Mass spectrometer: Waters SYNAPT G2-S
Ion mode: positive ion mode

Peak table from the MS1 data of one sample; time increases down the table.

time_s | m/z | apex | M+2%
605 | 620.2215 | 3.2e3 | -
605 | 307.0433 | 2.4e3 | -
605 | 283.0617 | 2.3e3 | -
605 | 216.0631 | 2.0e3 | -
605 | 281.0507 | 1.8e3 | -
605 | 409.2813 | 1.4e3 | -
605 | 120.1024 | 1.4e3 | -
605 | 514.5336 | 1.3e3 | -
605 | 536.1649 | 9.3e2 | -
610 | 843.3774 | 2.9e3 | -
610 | 823.3937 | 2.0e3 | -
610 | 497.2348 | 1.6e3 | -
610 | 799.3605 | 1.2e3 | -
610 | 334.3370 | 1.0e3 | -
614 | 785.3746 | 6.5e3 | -
614 | 230.0956 | 3.3e3 | -
614 | 735.7998 | 1.8e3 | -
614 | 805.3448 | 1.8e3 | -
614 | 534.2936 | 1.0e3 | -
619 | 279.6853 | 5.9e3 | -
619 | 124.0872 | 4.7e3 | -
619 | 213.1230 | 4.6e3 | -
619 | 429.0846 | 4.6e3 | -
619 | 216.1231 | 4.4e3 | -
619 | 186.1058 | 4.4e3 | -
619 | 246.1809 | 3.9e3 | -
619 | 184.0909 | 3.1e3 | -
619 | 175.1190 | 3.0e3 | -
619 | 742.3353 | 2.3e3 | -
619 | 357.2488 | 2.1e3 | -
619 | 832.4055 | 1.9e3 | -
619 | 527.2431 | 1.7e3 | -
619 | 434.7396 | 1.5e3 | -
622 | 283.1217 | 6.0e3 | -
622 | 341.0171 | 1.5e3 | -
622 | 248.1492 | 1.3e3 | -
622 | 347.1828 | 1.2e3 | -
622 | 122.0716 | 1.0e3 | -
626 | 274.1866 | 6.2e3 | -
626 | 827.4350 | 3.9e3 | -
626 | 835.2359 | 3.5e3 | -
631 | 511.2966 | 6.6e3 | -
631 | 309.1289 | 5.1e3 | -
631 | 824.8411 | 4.1e3 | -
631 | 824.6374 | 3.4e3 | -
631 | 824.4365 | 3.0e3 | -
631 | 607.3898 | 1.9e3 | -
631 | 164.9884 | 9.5e2 | -
635 | 268.0510 | 4.8e3 | -
635 | 670.2939 | 1.9e3 | -
640 | 685.2011 | 5.6e3 | -
640 | 658.2690 | 2.3e3 | -
640 | 429.2447 | 1.5e3 | -
640 | 841.4080 | 1.5e3 | -
640 | 502.2045 | 1.4e3 | -
643 | 832.2375 | 7.4e3 | -
643 | 834.2373 | 5.7e3 | -
643 | 208.1695 | 3.8e3 | -
643 | 513.3129 | 2.7e3 | -
648 | 123.0555 | 4.6e3 | -
648 | 579.3061 | 3.1e3 | -
648 | 612.1808 | 1.4e3 | -
648 | 672.8522 | 1.2e3 | -
652 | 116.0710 | 7.0e3 | -
652 | 102.0554 | 4.2e3 | -
652 | 442.2752 | 2.8e3 | -
652 | 219.1336 | 1.6e3 | -
656 | 405.0082 | 4.6e3 | -
656 | 240.2320 | 4.4e3 | -
656 | 610.1828 | 3.9e3 | -
656 | 134.0451 | 3.9e3 | -
656 | 114.0552 | 1.9e3 | -
661 | 310.1754 | 7.1e3 | -
661 | 833.2389 | 5.8e3 | -
661 | 630.3224 | 4.8e3 | -
661 | 355.0692 | 3.2e3 | -
661 | 358.1062 | 2.7e3 | -
661 | 229.1183 | 2.7e3 | -
661 | 297.1445 | 2.3e3 | -
665 | 300.2022 | 3.5e3 | -
670 | 680.2039 | 6.0e3 | -
670 | 363.0896 | 5.7e3 | -
673 | 840.9740 | 6.2e3 | -
673 | 331.2080 | 5.9e3 | -
673 | 528.1602 | 2.5e3 | -
673 | 217.1044 | 2.1e3 | -
678 | 774.3461 | 6.8e3 | -
678 | 305.0838 | 6.1e3 | -
678 | 763.3558 | 4.0e3 | -
678 | 178.0586 | 3.0e3 | -
678 | 839.3817 | 1.8e3 | -
682 | 226.9040 | 6.5e3 | -
682 | 200.0404 | 6.4e3 | -
682 | 340.1599 | 5.0e3 | -
686 | 526.1727 | 2.9e3 | -
686 | 365.2778 | 2.3e3 | -
686 | 832.3856 | 2.1e3 | -
686 | 750.3039 | 1.7e3 | -
691 | 749.3623 | 7.2e3 | -
691 | 753.3611 | 3.7e3 | -
699 | 543.1304 | 5.5e3 | -
699 | 687.1980 | 3.3e3 | -
699 | 778.3830 | 2.9e3 | -
699 | 102.0918 | 2.7e3 | -
699 | 736.3522 | 2.0e3 | -
703 | 168.0655 | 5.1e3 | -
703 | 835.2344 | 3.3e3 | -
703 | 208.1696 | 3.0e3 | -
703 | 830.3992 | 2.6e3 | -
703 | 808.4024 | 2.0e3 | -
708 | 264.0895 | 3.5e3 | -
708 | 397.2538 | 2.4e3 | -
708 | 844.4015 | 2.1e3 | -
708 | 658.3504 | 2.0e3 | -
708 | 835.3981 | 2.0e3 | -
708 | 763.3753 | 1.9e3 | -
712 | 358.1060 | 5.1e3 | -
712 | 222.1334 | 4.6e3 | -
712 | 418.2399 | 4.6e3 | -
712 | 258.1096 | 3.6e3 | -
712 | 268.2634 | 2.7e3 | -
712 | 696.3523 | 2.6e3 | -
712 | 838.3987 | 2.5e3 | -
712 | 831.4012 | 2.4e3 | -
715 | 333.0853 | 5.8e3 | -
715 | 297.1442 | 3.4e3 | -
715 | 263.1233 | 2.7e3 | -
715 | 775.3911 | 1.9e3 | -
721 | 158.9511 | 5.9e3 | -
721 | 185.0411 | 4.0e3 | -
721 | 796.3934 | 3.1e3 | -
721 | 138.0545 | 2.1e3 | -
721 | 721.3443 | 1.5e3 | -
724 | 186.1061 | 4.4e3 | -
724 | 686.1995 | 3.9e3 | -
724 | 801.3977 | 3.7e3 | -
724 | 818.4207 | 2.2e3 | -
724 | 611.1821 | 1.8e3 | -
729 | 240.2320 | 5.3e3 | -
729 | 834.2350 | 4.8e3 | -
733 | 833.3993 | 6.3e3 | -
733 | 806.3856 | 5.8e3 | -
733 | 845.4046 | 4.5e3 | -
733 | 835.4099 | 4.2e3 | -
733 | 841.3981 | 3.8e3 | -
733 | 846.3959 | 3.2e3 | -
733 | 813.3830 | 2.5e3 | -
733 | 817.3923 | 2.5e3 | -
733 | 118.0868 | 2.3e3 | -
733 | 843.4242 | 1.9e3 | -
733 | 824.3974 | 1.8e3 | -
733 | 800.3902 | 1.7e3 | -
738 | 320.9742 | 6.9e3 | -
738 | 575.1311 | 4.7e3 | -
738 | 805.3916 | 3.2e3 | -
738 | 814.4066 | 2.9e3 | -
738 | 828.0826 | 2.2e3 | -
742 | 272.1713 | 6.2e3 | -
742 | 116.0709 | 5.8e3 | -
742 | 374.2136 | 5.1e3 | -
742 | 635.7692 | 4.8e3 | -
742 | 346.2072 | 2.7e3 | -
742 | 281.0501 | 1.8e3 | -
746 | 129.1027 | 5.2e3 | -
746 | 397.2542 | 4.8e3 | -
746 | 386.2126 | 4.1e3 | -
746 | 831.4315 | 4.0e3 | -
746 | 829.3963 | 2.9e3 | -
746 | 842.4156 | 2.1e3 | -
751 | 230.0957 | 4.7e3 | -
754 | 596.7913 | 2.9e3 | -
754 | 827.9207 | 2.4e3 | -
759 | 295.1491 | 4.0e3 | -
759 | 259.1285 | 3.8e3 | -
759 | 838.4025 | 2.9e3 | -
759 | 601.3310 | 2.7e3 | -
759 | 814.4157 | 2.0e3 | -
768 | 828.3983 | 3.2e3 | -
772 | 147.1132 | 6.8e3 | -
772 | 848.4442 | 4.9e3 | -
772 | 828.4275 | 4.4e3 | -
772 | 827.7500 | 4.0e3 | -
772 | 826.9055 | 3.3e3 | -
772 | 813.9170 | 2.7e3 | -
772 | 758.4012 | 2.4e3 | -
772 | 830.5662 | 2.2e3 | -
772 | 830.4070 | 2.0e3 | -
781 | 763.3744 | 2.6e3 | -
789 | 136.0620 | 6.1e3 | -
789 | 787.2339 | 3.1e3 | -
789 | 843.4376 | 2.5e3 | -
789 | 826.4171 | 2.2e3 | -
789 | 809.8675 | 2.2e3 | -
793 | 812.7391 | 5.7e3 | -
793 | 793.3985 | 4.8e3 | -
793 | 832.2237 | 3.2e3 | -
793 | 822.4213 | 2.3e3 | -
793 | 743.3614 | 1.8e3 | -
798 | 480.7750 | 6.9e3 | -
798 | 838.4465 | 3.4e3 | -
802 | 828.0904 | 3.5e3 | -
802 | 827.6656 | 2.9e3 | -
805 | 849.4322 | 3.6e3 | -
810 | 795.3992 | 4.7e3 | -
810 | 794.3999 | 3.2e3 | -
819 | 823.3912 | 3.5e3 | -
823 | 783.3801 | 6.4e3 | -
823 | 803.4669 | 5.4e3 | -
823 | 848.8615 | 5.4e3 | -
823 | 834.2394 | 4.6e3 | -
823 | 848.2481 | 3.8e3 | -
828 | 756.0001 | 6.3e3 | -
828 | 766.8668 | 6.2e3 | -
828 | 679.0657 | 5.9e3 | -
828 | 802.1924 | 5.2e3 | -
828 | 847.4017 | 5.1e3 | -
828 | 843.4344 | 4.7e3 | -
828 | 803.3933 | 4.1e3 | -
828 | 764.5460 | 4.0e3 | -
828 | 838.2006 | 3.9e3 | -
828 | 763.8637 | 3.9e3 | -
828 | 843.9981 | 3.4e3 | -
828 | 842.5008 | 3.3e3 | -
828 | 849.0907 | 3.3e3 | -
828 | 842.0923 | 3.3e3 | -
828 | 848.9089 | 3.0e3 | -
832 | 785.3884 | 7.3e3 | -
832 | 792.2325 | 7.2e3 | -
832 | 803.8710 | 7.1e3 | -
832 | 840.9985 | 6.6e3 | -
832 | 800.7112 | 6.0e3 | -
832 | 805.8022 | 6.0e3 | -
832 | 841.1530 | 5.9e3 | -
832 | 766.6309 | 5.7e3 | -
832 | 832.1509 | 5.6e3 | -
832 | 841.6021 | 5.6e3 | -
832 | 756.3662 | 5.3e3 | -
832 | 798.7734 | 5.0e3 | -
832 | 798.7144 | 4.8e3 | -
832 | 838.6138 | 4.5e3 | -
832 | 843.2974 | 4.5e3 | -
832 | 840.1591 | 4.0e3 | -
832 | 755.8753 | 3.8e3 | -
835 | 783.6131 | 6.7e3 | -
835 | 801.3900 | 6.4e3 | -
835 | 801.3404 | 6.3e3 | -
835 | 800.5733 | 6.1e3 | -
835 | 679.2064 | 5.5e3 | -
835 | 791.7428 | 5.3e3 | -
835 | 843.0477 | 4.4e3 | -
835 | 844.4015 | 4.0e3 | -
835 | 765.0823 | 4.0e3 | -
840 | 810.8910 | 7.3e3 | -
840 | 810.6519 | 3.5e3 | -
849 | 763.0530 | 4.0e3 | -
853 | 801.9090 | 4.3e3 | -
853 | 765.1320 | 4.1e3 | -
853 | 845.4195 | 3.9e3 | -
853 | 843.6148 | 3.9e3 | -
858 | 814.4641 | 6.6e3 | -
858 | 815.9400 | 5.5e3 | -
858 | 763.4480 | 5.1e3 | -
858 | 803.9022 | 4.8e3 | -
858 | 810.8390 | 4.6e3 | -
858 | 848.3551 | 4.6e3 | -
858 | 809.3348 | 2.7e3 | -
862 | 803.8139 | 7.3e3 | -
862 | 763.3746 | 7.1e3 | -
862 | 803.7057 | 7.1e3 | -
862 | 763.5677 | 6.8e3 | -
862 | 763.6903 | 4.9e3 | -
862 | 842.6520 | 4.7e3 | -
862 | 835.2051 | 4.1e3 | -
862 | 841.6451 | 4.0e3 | -
862 | 807.3961 | 4.0e3 | -
862 | 833.4478 | 3.9e3 | -
862 | 799.5385 | 3.8e3 | -
862 | 843.5542 | 3.5e3 | -
862 | 830.7098 | 3.4e3 | -
862 | 822.4397 | 3.2e3 | -
865 | 763.2163 | 4.0e3 | -
865 | 800.4717 | 3.7e3 | -
870 | 363.1150 | 5.5e3 | -
870 | 814.8207 | 4.2e3 | -
870 | 842.4554 | 4.2e3 | -
870 | 830.0499 | 3.9e3 | -
870 | 764.9427 | 3.8e3 | -
870 | 849.4414 | 3.5e3 | -
874 | 820.1690 | 6.4e3 | -
874 | 731.2713 | 6.0e3 | -
874 | 822.2952 | 4.9e3 | -
874 | 763.5362 | 4.5e3 | -
874 | 844.7143 | 3.5e3 | -
874 | 848.6292 | 3.4e3 | -
879 | 842.2499 | 5.6e3 | -
879 | 731.0485 | 4.7e3 | -
879 | 833.2508 | 4.3e3 | -
879 | 820.0916 | 4.1e3 | -
879 | 848.4334 | 3.6e3 | -
879 | 840.5675 | 3.4e3 | -
883 | 651.1129 | 6.3e3 | -
883 | 814.3490 | 5.9e3 | -
883 | 763.4587 | 5.3e3 | -
883 | 841.4312 | 4.1e3 | -
883 | 842.1423 | 4.0e3 | -
883 | 843.1818 | 3.4e3 | -
883 | 843.6961 | 3.4e3 | -
883 | 635.1378 | 3.3e3 | -
888 | 172.1080 | 5.7e3 | -
888 | 828.3005 | 5.6e3 | -
888 | 484.1142 | 3.3e3 | -
888 | 844.4177 | 2.7e3 | -
888 | 814.5856 | 2.6e3 | -
891 | 813.8830 | 7.1e3 | -
891 | 760.1346 | 6.8e3 | -
891 | 765.4189 | 6.6e3 | -
891 | 764.8043 | 6.3e3 | -
891 | 760.0480 | 6.2e3 | -
891 | 309.1644 | 6.1e3 | -
891 | 828.7018 | 5.8e3 | -
891 | 829.1374 | 4.7e3 | -
891 | 816.2372 | 4.6e3 | -
891 | 817.6814 | 4.4e3 | -
891 | 817.7746 | 4.4e3 | -
891 | 748.3828 | 4.3e3 | -
891 | 834.4093 | 4.1e3 | -
891 | 829.2375 | 4.1e3 | -
891 | 749.5394 | 3.8e3 | -
891 | 813.3928 | 3.6e3 | -
891 | 781.1880 | 3.0e3 | -
891 | 819.6796 | 2.6e3 | -
895 | 828.6036 | 7.1e3 | -
895 | 814.4957 | 6.9e3 | -
895 | 816.1424 | 6.9e3 | -
895 | 688.8856 | 6.1e3 | -
895 | 827.2405 | 5.7e3 | -
895 | 759.6325 | 5.7e3 | -
895 | 816.4151 | 5.2e3 | -
895 | 701.5083 | 5.0e3 | -
895 | 814.6771 | 4.5e3 | -
900 | 158.0926 | 4.0e3 | -
900 | 817.5909 | 3.7e3 | -
900 | 821.6853 | 3.5e3 | -
904 | 508.7564 | 5.9e3 | -
904 | 835.5901 | 2.7e3 | -
912 | 705.1827 | 2.6e3 | -
912 | 442.1304 | 2.1e3 | -
912 | 363.1152 | 2.0e3 | -
912 | 297.1443 | 1.9e3 | -
917 | 347.1205 | 3.3e3 | -
917 | 118.0866 | 2.9e3 | -
917 | 347.2283 | 2.1e3 | -
917 | 738.4160 | 2.1e3 | -
917 | 476.2773 | 2.1e3 | -
917 | 451.7352 | 2.0e3 | -
917 | 133.0977 | 1.9e3 | -
917 | 738.4294 | 1.8e3 | -
917 | 115.0869 | 1.8e3 | -
921 | 543.1300 | 5.0e3 | -
921 | 412.2475 | 2.7e3 | -
921 | 810.3221 | 2.3e3 | -
921 | 193.1081 | 1.1e3 | -
921 | 323.1930 | 9.8e2 | -
921 | 648.2695 | 8.7e2 | -
925 | 162.1127 | 4.5e3 | -
925 | 381.0789 | 2.4e3 | -
925 | 193.1320 | 1.5e3 | -
925 | 241.2352 | 9.6e2 | -
930 | 515.5356 | 1.4e3 | -
930 | 100.0761 | 1.3e3 | -
930 | 442.7535 | 1.3e3 | -
930 | 423.0884 | 9.2e2 | -
930 | 365.1050 | 6.3e2 | -
933 | 447.1365 | 1.4e3 | -
933 | 365.2755 | 6.3e2 | -
938 | 503.1059 | 4.6e3 | -
938 | 787.6155 | 4.2e3 | -
938 | 775.6167 | 3.5e3 | -
938 | 504.1062 | 2.8e3 | -
938 | 799.6212 | 2.0e3 | -
938 | 267.9984 | 1.4e3 | -
938 | 825.6316 | 1.1e3 | -
938 | 785.6070 | 9.2e2 | -
938 | 445.2634 | 8.0e2 | -
938 | 323.1992 | 7.8e2 | -
938 | 510.7986 | 6.4e2 | -
938 | 103.0394 | 5.0e2 | -
942 | 827.6493 | 6.0e3 | -
942 | 801.6327 | 5.2e3 | -
942 | 813.6347 | 5.1e3 | -
942 | 839.6511 | 3.3e3 | -
942 | 268.9778 | 2.5e3 | 21
942 | 814.6303 | 2.3e3 | -
942 | 489.0534 | 2.2e3 | -
942 | 775.6098 | 2.0e3 | -
942 | 324.9858 | 2.0e3 | -
942 | 762.6034 | 1.1e3 | -
942 | 766.6895 | 9.5e2 | -
942 | 785.5885 | 8.1e2 | -
942 | 210.9903 | 5.0e2 | -
